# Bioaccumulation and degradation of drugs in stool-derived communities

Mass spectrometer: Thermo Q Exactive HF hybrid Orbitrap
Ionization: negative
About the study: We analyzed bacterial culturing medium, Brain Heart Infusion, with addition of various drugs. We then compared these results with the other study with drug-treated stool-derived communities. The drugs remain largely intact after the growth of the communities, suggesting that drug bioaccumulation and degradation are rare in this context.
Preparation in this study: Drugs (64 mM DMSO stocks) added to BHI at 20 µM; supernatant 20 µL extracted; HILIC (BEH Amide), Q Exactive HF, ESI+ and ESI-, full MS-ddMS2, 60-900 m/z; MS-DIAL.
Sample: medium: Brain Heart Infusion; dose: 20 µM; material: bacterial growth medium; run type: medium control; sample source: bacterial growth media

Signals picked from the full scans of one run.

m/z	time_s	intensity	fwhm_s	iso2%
179.046	35	1.8e5	5	-
301.090	35	1.4e5	2	-
227.092	35	1.3e5	3	-
260.970	36	8.4e5	3	-
229.033	36	8.3e5	3	-
257.114	36	8.0e5	6	-
220.098	36	6.7e5	6	-
255.129	36	5.8e5	5	-
279.109	36	4.2e5	3	-
202.072	36	3.4e5	4	-
262.109	36	3.2e5	7	-
128.071	36	3.0e5	8	-
244.029	36	3.0e5	3	-
317.172	36	2.8e5	6	-
199.072	36	2.7e5	3	-
333.028	36	2.0e5	4	-
197.022	36	1.5e5	4	-
250.941	36	1.4e5	2	-
326.208	36	1.3e5	8	-
186.023	36	1.3e6	5	-
257.151	36	1.2e6	7	-
142.032	36	1.1e6	5	-
323.098	36	7.0e5	2	-
228.033	36	5.5e5	6	-
303.156	36	4.8e5	5	-
295.086	36	4.4e5	3	-
127.000	36	3.0e5	4	-
108.045	36	2.9e5	6	-
301.974	36	2.7e5	3	-
345.080	36	2.4e5	2	-
180.030	36	2.2e5	8	-
334.151	36	2.1e5	3	-
123.019	36	2.1e5	4	-
421.162	36	2.0e5	3	-
224.056	36	2.0e5	6	-
171.066	36	1.8e5	4	-
305.151	36	1.7e5	5	-
140.071	36	1.7e5	9	-
249.153	36	1.5e5	4	-
295.130	36	1.4e5	6	-
303.138	36	1.3e5	6	-
289.974	36	1.3e5	2	-
290.161	36	1.3e5	2	-
245.007	36	1.3e5	2	-
305.114	37	1.2e6	6	-
180.981	37	4.1e5	13	-
198.077	37	3.2e5	7	-
451.293	37	2.8e5	6	-
204.070	37	2.4e5	7	-
339.156	37	2.3e5	6	-
241.029	37	2.2e5	6	-
216.124	37	2.1e5	9	-
245.096	37	2.0e5	5	-
371.143	37	1.5e5	7	-
286.091	37	1.5e5	6	-
112.953	37	7.2e5	7	-
202.964	37	3.9e5	3	-
171.027	37	3.3e5	3	-
185.962	37	2.0e5	3	-
209.082	37	1.6e5	7	-
206.997	38	3.0e5	5	-
288.109	38	2.9e5	3	-
78.985	38	2.7e5	5	-
240.086	38	2.1e5	4	-
258.154	38	1.6e5	6	-
208.856	38	1.4e5	8	-
345.203	38	1.3e5	3	-
125.024	38	4.3e5	5	-
445.194	38	2.0e5	4	-
212.038	38	1.9e5	6	-
257.076	38	1.8e5	3	-
95.934	38	1.6e5	5	-
318.028	38	1.6e5	5	-
143.864	38	1.3e5	7	-
139.051	38	9.0e5	4	-
141.867	38	2.0e5	7	-
349.137	38	2.0e5	4	-
191.855	38	2.0e5	7	-
185.865	38	1.4e5	7	-
144.045	39	7.1e5	5	-
334.162	39	4.8e5	4	-
235.093	39	3.3e5	3	-
178.965	39	3.1e5	3	-
334.126	39	1.4e5	5	-
320.146	39	1.3e6	3	-
352.009	39	2.5e5	3	-
394.141	39	2.0e5	3	-
111.957	39	1.7e5	7	-
139.039	39	1.7e5	5	-
248.922	40	1.0e6	6	-
207.918	40	5.0e5	5	-
366.152	40	4.6e5	6	32
263.850	40	3.2e5	5	-
231.943	40	1.4e5	5	-
364.173	40	1.4e5	5	-
188.894	40	1.4e5	4	-
131.034	40	1.3e6	2	-
189.858	40	1.3e6	7	-
145.050	40	8.2e5	4	-
168.886	40	8.1e5	6	-
290.869	40	6.3e5	4	-
195.935	40	5.6e5	5	-
224.909	40	5.4e5	5	-
122.893	40	3.1e5	5	-
113.008	40	2.2e5	8	-
241.969	40	2.1e5	2	-
404.105	40	1.9e5	7	-
112.971	40	1.6e5	7	-
186.897	41	2.9e5	5	-
240.902	41	2.5e5	5	-
141.055	41	2.1e5	3	-
257.819	41	1.7e5	7	-
364.137	41	1.7e5	5	-
191.057	41	1.3e5	4	-
195.906	41	1.3e6	5	-
239.904	41	9.9e5	5	-
195.953	41	3.0e5	5	-
255.822	41	1.7e5	8	-
292.896	41	1.7e5	5	-
129.975	41	1.6e5	5	-
163.928	41	1.4e5	6	-
149.027	41	9.2e5	7	-
102.985	41	5.7e5	4	-
212.884	41	5.2e5	5	-
264.088	41	4.9e5	5	-
103.919	41	2.3e5	5	-
121.076	41	2.3e5	4	-
213.916	41	2.2e5	5	-
249.922	41	1.3e5	4	-
124.040	42	1.3e6	6	-
114.055	42	1.0e6	9	-
232.028	42	4.2e5	7	-
337.993	42	3.7e5	5	-
349.116	42	3.3e5	5	-
245.895	42	2.5e5	5	-
388.136	42	2.5e5	5	-
170.884	42	2.4e5	6	-
293.097	42	2.2e5	5	-
351.918	42	2.0e5	5	-
140.017	42	1.5e5	8	-
230.103	42	1.5e6	6	-
239.067	42	1.2e6	3	-
320.110	42	4.7e5	6	-
162.939	42	2.8e5	5	-
272.093	42	2.8e5	13	-
290.009	42	2.0e5	4	-
316.101	42	1.5e5	8	-
321.003	42	1.3e5	3	-
265.104	43	9.0e5	5	-
221.078	43	4.1e5	4	-
153.019	43	3.8e5	3	-
269.078	43	3.5e5	3	-
243.060	43	2.0e5	5	-
272.076	43	1.8e5	4	-
184.007	43	1.8e5	11	-
352.118	43	1.7e5	7	-
590.247	43	1.6e5	5	-
385.993	43	1.5e5	5	-
207.062	43	1.4e5	2	-
101.023	43	1.2e6	2	-
116.071	43	9.6e5	2	-
175.061	43	6.6e5	7	-
168.041	43	4.9e5	2	-
306.131	43	4.5e5	7	-
102.055	43	2.2e5	3	-
171.946	43	2.2e5	4	-
126.055	43	2.1e5	5	-
227.140	43	2.0e5	10	-
362.157	43	1.7e5	6	-
255.062	43	1.7e5	4	-
222.830	43	1.6e5	4	-
63.992	43	1.5e5	6	-
253.047	43	1.5e5	5	-
360.142	43	1.5e5	5	-
224.827	43	1.4e5	4	-
368.219	43	1.4e5	10	-
197.093	43	1.3e5	11	-
375.189	44	7.4e5	7	-
128.017	44	7.1e5	8	-
190.050	44	6.7e5	8	-
157.011	44	5.0e5	3	-
411.131	44	3.5e5	7	-
104.043	44	3.0e5	4	-
405.199	44	2.7e5	5	-
349.902	44	2.1e5	2	-
299.088	44	2.0e5	3	-
256.065	44	2.0e5	3	-
232.975	44	1.6e5	2	-
313.104	44	1.4e5	5	-
100.076	44	1.4e5	2	-
187.042	44	1.5e6	2	-
68.995	44	1.5e6	46	-
193.090	44	1.3e6	6	-
188.949	44	1.2e6	3	-
209.066	44	5.0e5	3	-
292.115	44	4.5e5	3	-
527.252	44	4.2e5	5	-
186.045	44	3.8e5	2	-
112.040	44	2.2e5	4	-
144.959	44	2.1e5	3	-
306.094	44	1.8e5	3	-
280.130	44	1.8e5	5	-
362.993	44	1.8e5	2	-
218.013	44	9.8e5	3	-
125.035	44	5.8e5	5	-
216.056	44	5.0e5	3	-
268.060	44	4.0e5	3	-
320.074	44	3.0e5	4	-
254.013	44	2.4e5	3	-
179.001	44	2.1e5	5	-
277.184	44	2.0e5	6	-
417.199	44	1.8e5	4	-
291.200	44	1.8e5	5	-
119.034	45	1.4e6	3	-
175.097	45	5.0e5	3	-
184.097	45	3.9e5	4	-
342.172	45	3.1e5	3	-
246.078	45	3.0e5	3	-
332.125	45	2.7e5	6	-
223.082	45	1.3e5	3	-
385.188	45	1.3e5	3	-
183.072	45	3.4e5	2	-
208.061	45	3.3e5	7	-
286.120	45	2.9e5	6	-
249.098	45	2.1e5	3	-
250.072	46	8.1e5	5	-
155.011	46	4.2e5	4	-
127.000	46	3.1e5	8	-
91.054	46	2.0e5	5	-
170.045	46	1.8e5	9	-
528.255	46	1.4e5	5	-
180.066	46	1.3e6	20	-
94.994	46	1.2e6	6	-
246.067	46	7.6e5	3	-
71.013	46	4.5e5	4	-
290.034	46	4.0e5	5	-
147.026	46	3.2e5	4	-
190.017	46	2.9e5	6	-
159.007	46	2.5e5	7	-
386.198	46	2.2e5	4	-
145.031	46	1.3e5	3	-
250.108	46	9.4e5	4	-
245.093	46	6.1e5	4	-
303.125	46	3.9e5	3	-
216.930	46	3.8e5	3	-
160.841	46	2.2e5	4	-
230.960	46	1.9e5	2	-
289.121	46	1.4e5	13	-
341.005	46	1.4e5	8	-
221.012	46	1.3e5	3	-
87.044	47	9.1e5	2	-
138.055	47	4.8e5	11	-
243.099	47	4.3e5	5	-
411.103	47	3.8e5	3	-
303.083	47	2.6e5	6	-
173.056	47	2.2e5	2	-
289.141	47	1.9e5	8	-
259.130	47	1.8e5	5	-
345.135	47	1.5e5	3	-
199.022	47	1.4e5	3	-
496.283	47	3.8e5	3	-
317.125	47	3.2e5	3	-
283.007	47	3.2e5	5	-
358.168	47	3.1e5	3	-
237.041	47	2.6e5	5	-
229.083	47	2.4e5	4	-
132.867	47	2.0e5	8	-
240.088	47	1.9e5	6	-
315.156	47	1.5e5	7	-
213.022	47	1.4e5	5	-
283.021	47	1.3e5	19	-
376.156	48	9.3e5	4	-
389.154	48	8.3e5	4	-
153.041	48	5.8e5	4	-
297.075	48	3.1e5	4	-
233.012	48	2.6e5	5	-
441.168	48	2.6e5	4	-
214.072	48	2.6e5	5	-
245.049	48	1.9e5	4	-
196.061	48	1.5e6	5	-
219.059	48	7.3e5	4	-
251.070	48	6.6e5	6	-
255.135	48	6.3e5	6	-
201.088	48	5.9e5	5	-
329.013	48	5.8e5	5	-
232.119	48	5.6e5	3	-
362.141	48	4.9e5	3	-
366.166	48	3.6e5	3	-
156.030	48	3.5e5	3	-
184.080	48	3.4e5	5	-
324.010	48	3.1e5	4	-
221.056	48	2.5e5	4	-
182.388	48	2.2e5	4	-
195.077	48	2.1e5	13	-
183.780	48	2.0e5	5	-
154.050	48	2.0e5	5	-
157.014	48	1.8e5	5	-
100.003	48	1.7e5	13	-
187.061	48	1.6e5	8	-
213.124	48	1.4e5	4	-
80.964	48	1.4e5	3	-
309.101	49	1.2e6	4	-
189.040	49	4.0e5	4	-
370.016	49	3.0e5	3	-
509.209	49	2.7e5	3	-
157.050	49	2.6e5	2	-
467.097	49	2.5e5	5	-
260.078	49	2.1e5	5	-
427.225	49	1.7e5	3	-
239.104	49	1.7e5	7	-
285.182	49	1.5e5	5	-
415.168	49	1.5e5	4	-
281.115	49	1.5e5	7	-
301.140	49	1.1e6	5	-
331.156	49	9.0e5	2	-
295.109	49	5.5e5	3	-
328.157	49	4.2e5	3	-
184.078	49	3.2e5	3	-
325.141	49	3.2e5	8	-
257.078	49	2.9e5	6	-
413.209	49	2.6e5	4	-
372.182	49	2.3e5	3	-
196.097	49	2.2e5	3	-
169.017	49	2.1e5	4	-
266.115	49	2.0e5	5	-
491.251	49	2.0e5	5	-
538.293	49	1.8e5	2	-
246.044	49	1.7e5	6	-
272.114	49	1.5e5	6	-
137.035	49	1.3e5	5	-
84.950	49	1.3e6	8	-
480.172	49	1.1e6	3	-
374.144	49	1.0e6	4	-
243.135	49	8.6e5	5	-
283.130	49	6.4e5	12	-
194.045	49	5.7e5	5	-
425.209	49	5.1e5	6	-
102.019	49	4.0e5	5	-
248.060	49	3.4e5	5	-
410.209	49	3.1e5	3	-
227.089	49	3.0e5	4	-
197.056	49	2.8e5	4	-
171.029	49	2.7e5	4	-
247.109	49	2.7e5	5	-
293.055	49	2.0e5	6	-
179.038	49	1.9e5	4	-
354.082	49	1.7e5	2	-
316.119	49	1.7e5	6	-
193.053	49	1.5e5	6	-
154.087	49	1.5e5	5	-
285.146	49	1.5e5	12	-
333.063	49	1.4e5	4	-
229.937	49	1.3e5	9	-
216.087	50	1.3e6	8	-
183.034	50	9.8e5	3	-
357.167	50	4.8e5	5	-
173.062	50	4.0e5	6	-
246.991	50	3.8e5	2	-
334.056	50	2.4e5	6	-
269.151	50	2.4e5	8	-
172.991	50	2.3e5	3	-
343.207	50	2.3e5	4	-
420.182	50	2.1e5	5	-
215.053	50	2.1e5	2	-
218.997	50	1.7e5	4	-
446.291	50	1.7e5	4	-
72.774	50	1.6e5	3	-
228.087	50	1.6e5	8	-
91.004	50	1.5e5	3	-
361.096	50	1.5e5	6	-
185.045	50	1.4e5	7	-
192.023	50	1.4e5	15	-
335.127	50	1.3e5	4	-
150.055	50	1.3e5	8	-
231.077	50	9.7e5	5	-
151.006	50	7.6e5	6	-
425.173	50	6.4e5	3	-
112.016	50	5.3e5	4	-
211.008	50	4.2e5	17	-
200.056	50	4.1e5	3	-
262.097	50	3.4e5	6	-
424.225	50	2.9e5	3	-
456.195	50	2.8e5	2	-
290.107	50	2.2e5	5	-
230.067	50	2.1e5	4	-
179.034	50	2.1e5	6	-
173.926	50	2.0e5	5	-
119.036	50	2.0e5	2	-
282.019	50	1.9e5	2	-
444.156	50	1.8e5	2	-
252.037	50	1.6e5	5	-
315.922	50	1.6e5	4	-
166.981	50	1.5e5	6	-
72.775	50	1.4e5	4	-
439.256	50	1.4e5	8	-
426.244	50	1.3e5	6	-
332.059	51	7.5e5	5	-
254.067	51	6.1e5	3	-
182.028	51	3.5e5	9	-
256.950	51	3.4e5	4	-
